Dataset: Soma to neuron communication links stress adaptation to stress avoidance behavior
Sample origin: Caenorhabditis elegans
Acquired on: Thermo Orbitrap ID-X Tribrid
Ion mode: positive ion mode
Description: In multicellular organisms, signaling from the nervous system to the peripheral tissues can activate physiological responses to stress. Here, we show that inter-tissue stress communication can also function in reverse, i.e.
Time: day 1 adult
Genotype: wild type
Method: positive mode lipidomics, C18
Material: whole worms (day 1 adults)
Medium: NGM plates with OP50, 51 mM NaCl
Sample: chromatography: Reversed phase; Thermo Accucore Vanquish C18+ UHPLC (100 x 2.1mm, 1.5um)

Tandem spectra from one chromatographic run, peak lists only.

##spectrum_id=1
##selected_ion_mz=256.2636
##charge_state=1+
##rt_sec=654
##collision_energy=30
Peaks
55.3646, 137;
98.6512, 133;
99.8103, 146;
101.7379, 141;
164.5539, 154;
256.2631, 1000
$$$$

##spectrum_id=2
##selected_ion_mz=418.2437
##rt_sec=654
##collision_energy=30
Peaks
72.0804, 895;
76.7969, 904;
97.4297, 808;
148.6231, 1000;
155.3561, 938
$$$$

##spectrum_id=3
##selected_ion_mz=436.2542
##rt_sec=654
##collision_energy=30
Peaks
97.0786, 553;
149.0235, 1000;
361.1877, 616;
403.1489, 521
$$$$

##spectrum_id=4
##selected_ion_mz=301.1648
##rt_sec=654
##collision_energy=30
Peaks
53.6530, 733;
99.3179, 728;
124.5951, 701;
127.2426, 739;
131.9687, 704;
163.4649, 803;
181.0660, 1000;
192.9697, 921;
252.6348, 904
$$$$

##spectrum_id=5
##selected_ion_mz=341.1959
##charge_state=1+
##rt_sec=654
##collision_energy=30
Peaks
60.2648, 873;
66.7461, 783;
78.3604, 877;
109.6982, 902;
302.2836, 875;
331.7365, 1000
$$$$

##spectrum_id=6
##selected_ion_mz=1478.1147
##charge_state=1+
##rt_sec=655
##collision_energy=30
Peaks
177.7987, 42;
184.0731, 1000;
758.5693, 79;
1291.2343, 46
$$$$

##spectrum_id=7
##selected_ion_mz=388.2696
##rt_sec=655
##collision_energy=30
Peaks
59.9325, 449;
88.1123, 1000;
102.1286, 478;
185.8631, 497;
276.9392, 533;
303.0621, 446
$$$$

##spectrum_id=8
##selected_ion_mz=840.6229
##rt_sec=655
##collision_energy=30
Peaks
141.1122, 50;
184.0731, 1000;
212.0103, 55;
612.5047, 126
$$$$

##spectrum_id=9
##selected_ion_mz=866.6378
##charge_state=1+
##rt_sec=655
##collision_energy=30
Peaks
184.0732, 1000;
313.0474, 20;
611.5036, 53;
808.5899, 55
$$$$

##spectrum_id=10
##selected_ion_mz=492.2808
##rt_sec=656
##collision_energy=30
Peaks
52.9090, 961;
53.0156, 1000;
66.9603, 957;
87.9439, 950
$$$$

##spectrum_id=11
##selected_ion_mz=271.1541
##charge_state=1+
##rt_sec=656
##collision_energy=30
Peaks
76.7129, 1000;
94.1507, 907;
105.9081, 875;
223.1568, 872
$$$$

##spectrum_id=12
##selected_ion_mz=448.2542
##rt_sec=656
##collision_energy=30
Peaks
103.9593, 899;
122.0201, 953;
139.0932, 1000;
374.4072, 956
$$$$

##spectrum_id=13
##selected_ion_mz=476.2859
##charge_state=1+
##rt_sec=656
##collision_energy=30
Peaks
89.8647, 946;
180.8870, 1000;
206.8877, 819;
372.8376, 851
$$$$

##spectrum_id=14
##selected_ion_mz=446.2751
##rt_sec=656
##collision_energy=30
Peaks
121.1677, 979;
138.3251, 793;
153.2812, 1000;
168.2010, 883;
200.6769, 784
$$$$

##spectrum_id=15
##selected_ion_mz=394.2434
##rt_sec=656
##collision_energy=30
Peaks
64.0116, 853;
132.0477, 905;
173.0711, 1000;
314.7251, 887
$$$$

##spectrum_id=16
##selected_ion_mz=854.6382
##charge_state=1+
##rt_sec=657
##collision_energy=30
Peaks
102.1280, 55;
123.0816, 45;
184.0732, 1000;
198.1793, 54;
358.8315, 58;
444.8326, 57;
651.9640, 47
$$$$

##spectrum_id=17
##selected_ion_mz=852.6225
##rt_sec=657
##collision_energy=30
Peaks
111.1292, 274;
118.9298, 266;
132.9218, 339;
170.0573, 292;
184.0733, 715;
581.2755, 274;
625.5156, 1000
$$$$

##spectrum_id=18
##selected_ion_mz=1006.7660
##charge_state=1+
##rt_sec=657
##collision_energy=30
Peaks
166.1592, 119;
184.1694, 684;
202.1078, 181;
285.1860, 92;
302.1962, 170;
340.3213, 747;
385.2722, 194;
454.3370, 102;
560.4510, 74;
562.0617, 75;
623.5017, 271;
705.5787, 187;
738.7188, 91;
906.6814, 139;
1006.7684, 1000
$$$$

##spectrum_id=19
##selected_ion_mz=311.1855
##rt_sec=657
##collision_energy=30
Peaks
106.2590, 822;
130.9915, 836;
165.0311, 707;
247.3959, 1000
$$$$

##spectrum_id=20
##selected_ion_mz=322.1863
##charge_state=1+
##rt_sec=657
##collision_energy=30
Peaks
83.3430, 895;
100.8961, 1000;
305.4436, 875
$$$$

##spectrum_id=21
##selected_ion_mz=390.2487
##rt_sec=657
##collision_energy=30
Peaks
50.6223, 160;
55.7186, 129;
72.5158, 155;
112.6423, 147;
149.0235, 1000;
169.3010, 164;
201.6971, 143;
201.7217, 140;
220.6117, 173
$$$$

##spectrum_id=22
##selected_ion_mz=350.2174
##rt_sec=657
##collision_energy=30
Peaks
103.8493, 935;
178.2564, 1000;
219.5506, 886
$$$$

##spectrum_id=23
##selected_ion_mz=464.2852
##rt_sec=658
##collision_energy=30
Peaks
118.8361, 722;
121.1121, 789;
149.0347, 727;
223.8924, 1000
$$$$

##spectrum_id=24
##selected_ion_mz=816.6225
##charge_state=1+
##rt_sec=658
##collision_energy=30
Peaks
153.0908, 39;
179.9394, 36;
184.0732, 1000;
758.5728, 72
$$$$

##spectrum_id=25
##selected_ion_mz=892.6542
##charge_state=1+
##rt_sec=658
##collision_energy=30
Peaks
120.3832, 189;
184.0735, 1000;
344.8729, 176;
706.7515, 164
$$$$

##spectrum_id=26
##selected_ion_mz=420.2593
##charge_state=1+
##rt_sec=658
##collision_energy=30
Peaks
78.1025, 857;
88.9137, 895;
97.9979, 1000;
160.9283, 785
$$$$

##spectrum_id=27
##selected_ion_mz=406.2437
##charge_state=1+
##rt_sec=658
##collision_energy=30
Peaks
50.8086, 823;
106.0585, 933;
124.9281, 1000
$$$$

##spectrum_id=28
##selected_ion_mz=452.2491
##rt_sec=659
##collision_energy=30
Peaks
68.1446, 1000;
118.6377, 821;
133.0859, 913
$$$$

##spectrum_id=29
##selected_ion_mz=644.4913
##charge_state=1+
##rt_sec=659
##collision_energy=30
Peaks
69.0436, 730;
89.0593, 904;
100.8779, 729;
101.9116, 956;
133.0859, 1000;
149.9411, 784;
299.2406, 802;
302.2025, 782;
576.9818, 969
$$$$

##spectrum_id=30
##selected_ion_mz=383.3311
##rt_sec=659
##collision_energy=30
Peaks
87.0750, 305;
95.9295, 326;
191.2101, 305;
383.3307, 1000
$$$$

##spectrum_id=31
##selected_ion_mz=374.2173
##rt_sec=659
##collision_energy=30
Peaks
109.4436, 910;
121.8179, 848;
251.6413, 1000
$$$$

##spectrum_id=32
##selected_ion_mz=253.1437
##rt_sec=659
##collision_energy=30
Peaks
109.1015, 968;
151.5603, 907;
177.1262, 1000
$$$$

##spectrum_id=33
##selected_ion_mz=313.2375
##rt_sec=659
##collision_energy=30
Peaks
84.9392, 952;
89.0322, 1000;
163.0967, 939
$$$$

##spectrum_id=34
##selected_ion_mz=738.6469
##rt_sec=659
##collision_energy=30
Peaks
184.0733, 1000
$$$$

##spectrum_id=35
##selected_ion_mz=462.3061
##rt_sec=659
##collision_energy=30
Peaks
52.3019, 902;
65.5449, 949;
179.7635, 908;
445.5220, 1000
$$$$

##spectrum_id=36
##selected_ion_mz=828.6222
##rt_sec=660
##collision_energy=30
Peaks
90.8576, 140;
118.6760, 136;
134.4650, 142;
160.9068, 148;
184.0728, 1000;
314.1081, 153
$$$$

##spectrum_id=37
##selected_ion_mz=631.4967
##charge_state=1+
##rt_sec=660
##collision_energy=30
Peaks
77.0737, 201;
128.1538, 171;
268.9616, 163;
284.8618, 167;
474.3153, 1000;
530.3756, 910;
586.4393, 589
$$$$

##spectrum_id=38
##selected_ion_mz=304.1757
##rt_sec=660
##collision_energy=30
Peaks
71.5030, 957;
93.3682, 758;
100.8728, 816;
120.0413, 1000;
141.7541, 748;
169.0824, 723;
274.4866, 826
$$$$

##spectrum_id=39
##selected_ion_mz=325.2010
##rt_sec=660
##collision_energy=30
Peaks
60.8280, 772;
61.1694, 858;
133.3710, 817;
153.0382, 871;
238.8518, 999;
254.6319, 1000;
278.3419, 915
$$$$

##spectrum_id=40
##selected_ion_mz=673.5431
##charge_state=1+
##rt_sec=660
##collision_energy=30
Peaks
88.1120, 1000;
91.8269, 77;
119.3152, 77;
121.7844, 81
$$$$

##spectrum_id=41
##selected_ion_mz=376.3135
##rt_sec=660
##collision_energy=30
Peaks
60.3390, 873;
66.1962, 860;
70.0017, 887;
105.2134, 963;
114.4471, 878;
134.1830, 1000;
368.0706, 909
$$$$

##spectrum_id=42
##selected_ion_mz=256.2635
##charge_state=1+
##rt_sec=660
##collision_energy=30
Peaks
114.6698, 213;
114.6797, 195;
203.7248, 203;
256.2638, 1000
$$$$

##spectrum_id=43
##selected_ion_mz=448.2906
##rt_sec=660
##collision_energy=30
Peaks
102.6064, 881;
143.4487, 868;
157.2719, 686;
176.3137, 840;
262.1413, 760;
421.7436, 1000
$$$$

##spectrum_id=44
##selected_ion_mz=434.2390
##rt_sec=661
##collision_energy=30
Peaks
123.0513, 1000;
124.1856, 877;
209.1611, 898
$$$$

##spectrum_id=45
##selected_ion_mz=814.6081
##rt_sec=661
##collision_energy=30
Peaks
170.0575, 307;
184.0738, 1000;
483.9454, 372;
587.5068, 835
$$$$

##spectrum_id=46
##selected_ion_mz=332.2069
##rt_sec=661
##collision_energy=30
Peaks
74.6360, 893;
90.7080, 926;
134.7325, 1000;
139.2349, 948
$$$$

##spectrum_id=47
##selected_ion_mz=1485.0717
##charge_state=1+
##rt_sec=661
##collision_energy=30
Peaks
184.0740, 1000;
767.8497, 176;
836.2571, 194;
1354.4523, 234
$$$$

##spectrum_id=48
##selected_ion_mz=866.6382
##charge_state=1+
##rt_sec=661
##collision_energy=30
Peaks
139.0834, 34;
184.0732, 1000;
352.1948, 30;
808.5736, 41
$$$$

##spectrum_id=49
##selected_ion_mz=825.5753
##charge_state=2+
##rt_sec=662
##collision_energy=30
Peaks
184.0731, 1000;
185.0770, 145;
186.0778, 286;
187.0810, 57;
249.5891, 36;
526.3358, 42;
647.5003, 54;
659.5077, 55;
660.5003, 43;
771.4852, 39;
783.4991, 53;
842.5580, 45
$$$$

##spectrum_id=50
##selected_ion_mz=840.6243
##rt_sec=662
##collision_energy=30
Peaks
104.9064, 484;
170.9615, 418;
184.0738, 1000;
342.0659, 550;
518.3620, 709;
525.3208, 511;
571.7209, 448
$$$$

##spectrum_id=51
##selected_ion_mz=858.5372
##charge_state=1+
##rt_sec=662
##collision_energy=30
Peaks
114.3446, 362;
120.8012, 344;
146.7694, 307;
162.9560, 949;
182.8123, 340;
799.4715, 1000
$$$$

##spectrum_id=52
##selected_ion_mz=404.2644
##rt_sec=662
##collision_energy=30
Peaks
62.8873, 980;
64.9614, 907;
72.8827, 979;
116.1168, 992;
153.8537, 1000;
162.0393, 914;
325.7640, 830;
364.3019, 828
$$$$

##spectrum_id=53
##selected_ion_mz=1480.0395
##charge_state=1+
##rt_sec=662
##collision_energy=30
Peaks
402.9550, 687;
599.5032, 874;
600.5049, 1000;
735.0693, 685
$$$$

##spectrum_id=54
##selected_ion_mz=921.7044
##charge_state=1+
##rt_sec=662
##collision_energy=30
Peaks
166.8982, 346;
184.0740, 1000;
549.3232, 383;
668.8727, 350
$$$$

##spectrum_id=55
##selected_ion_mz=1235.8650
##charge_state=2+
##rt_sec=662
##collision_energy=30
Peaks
184.0731, 1000;
234.2872, 71;
349.4264, 84;
518.3615, 93;
647.5071, 126;
659.5018, 181;
783.4922, 105;
830.5588, 89;
842.5615, 181;
843.5818, 94;
1220.1505, 80
$$$$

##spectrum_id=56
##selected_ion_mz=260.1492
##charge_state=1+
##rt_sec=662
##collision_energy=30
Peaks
71.0087, 838;
118.1088, 846;
133.1615, 886;
183.0290, 1000
$$$$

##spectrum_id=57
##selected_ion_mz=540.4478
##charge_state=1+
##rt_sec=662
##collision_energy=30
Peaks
73.1775, 447;
85.3835, 457;
89.0597, 569;
106.8137, 481;
133.0869, 1000;
149.2755, 488;
465.8713, 492
$$$$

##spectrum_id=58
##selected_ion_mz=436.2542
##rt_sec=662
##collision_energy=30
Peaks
56.9321, 870;
132.0094, 762;
193.1469, 1000;
266.8251, 815;
356.1226, 834
$$$$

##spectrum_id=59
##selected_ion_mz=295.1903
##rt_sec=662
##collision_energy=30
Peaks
61.9001, 927;
80.8213, 873;
108.2447, 997;
286.5590, 1000
$$$$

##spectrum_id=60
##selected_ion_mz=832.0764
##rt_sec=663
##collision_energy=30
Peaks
124.9995, 34;
146.9815, 308;
184.0732, 1000;
185.0764, 44;
269.7429, 29;
454.4172, 26;
518.3641, 44;
524.3135, 99;
648.5043, 351;
649.5038, 65;
659.5011, 208;
660.5052, 100;
772.5009, 83;
783.4944, 47;
784.5042, 51
$$$$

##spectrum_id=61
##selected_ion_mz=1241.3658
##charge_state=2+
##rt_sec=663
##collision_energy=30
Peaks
183.6592, 39;
184.0730, 1000;
198.0884, 44;
354.7675, 38;
407.7532, 47;
524.3149, 165;
555.1511, 38;
659.4999, 317;
660.5045, 94;
676.2946, 43;
740.5572, 43;
783.4953, 150;
784.4955, 58;
820.5859, 96;
821.5830, 94;
842.5650, 280;
843.5659, 121;
1065.4677, 47
$$$$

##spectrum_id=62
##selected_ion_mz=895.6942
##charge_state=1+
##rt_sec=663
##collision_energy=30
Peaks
184.0735, 1000;
248.9369, 698;
251.9199, 666;
523.0027, 694;
678.6615, 722;
788.9605, 665;
803.8168, 750
$$$$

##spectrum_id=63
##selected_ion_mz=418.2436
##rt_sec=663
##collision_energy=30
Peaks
53.5993, 870;
150.7685, 863;
249.5323, 1000;
385.5430, 900
$$$$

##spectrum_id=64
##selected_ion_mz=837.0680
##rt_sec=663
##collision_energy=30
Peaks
184.0734, 1000;
185.0770, 212;
186.0790, 85;
234.1562, 63;
771.4915, 75
$$$$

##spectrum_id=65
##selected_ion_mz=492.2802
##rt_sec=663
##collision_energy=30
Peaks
161.8061, 786;
214.2140, 694;
234.2067, 749;
386.9500, 1000
$$$$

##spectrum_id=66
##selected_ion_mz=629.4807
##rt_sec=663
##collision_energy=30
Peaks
94.9664, 852;
111.1468, 886;
202.1943, 838;
207.1912, 1000;
503.0624, 917
$$$$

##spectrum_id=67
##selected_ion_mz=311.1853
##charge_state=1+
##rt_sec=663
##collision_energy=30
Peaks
53.9609, 766;
60.8994, 805;
94.9078, 792;
163.7982, 1000
$$$$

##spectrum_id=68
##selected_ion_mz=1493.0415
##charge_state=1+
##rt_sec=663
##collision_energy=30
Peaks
184.0736, 1000;
346.1682, 548;
781.1653, 633;
859.1293, 633
$$$$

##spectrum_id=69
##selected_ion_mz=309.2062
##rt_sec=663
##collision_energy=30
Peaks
56.1362, 759;
75.7662, 790;
146.0421, 887;
162.3713, 1000;
208.2302, 805
$$$$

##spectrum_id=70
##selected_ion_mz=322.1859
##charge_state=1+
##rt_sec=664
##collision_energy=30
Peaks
53.3681, 893;
64.1293, 979;
67.3345, 991;
250.4478, 965;
293.4904, 909;
303.1483, 1000
$$$$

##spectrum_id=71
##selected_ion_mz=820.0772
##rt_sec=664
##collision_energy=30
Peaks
86.0962, 29;
184.0733, 1000
$$$$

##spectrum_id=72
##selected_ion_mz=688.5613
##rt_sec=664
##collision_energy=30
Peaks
79.7731, 552;
84.6937, 605;
86.6564, 580;
89.0598, 802;
106.8321, 611;
107.7886, 652;
133.0856, 1000;
234.2716, 659
$$$$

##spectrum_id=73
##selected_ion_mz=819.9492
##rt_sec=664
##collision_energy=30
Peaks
86.0962, 27;
184.0733, 1000
$$$$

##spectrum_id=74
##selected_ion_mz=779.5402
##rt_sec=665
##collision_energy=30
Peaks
124.1625, 964;
302.2827, 871;
342.9613, 876;
363.7754, 789;
553.0753, 950;
635.9984, 869;
638.5256, 1000
$$$$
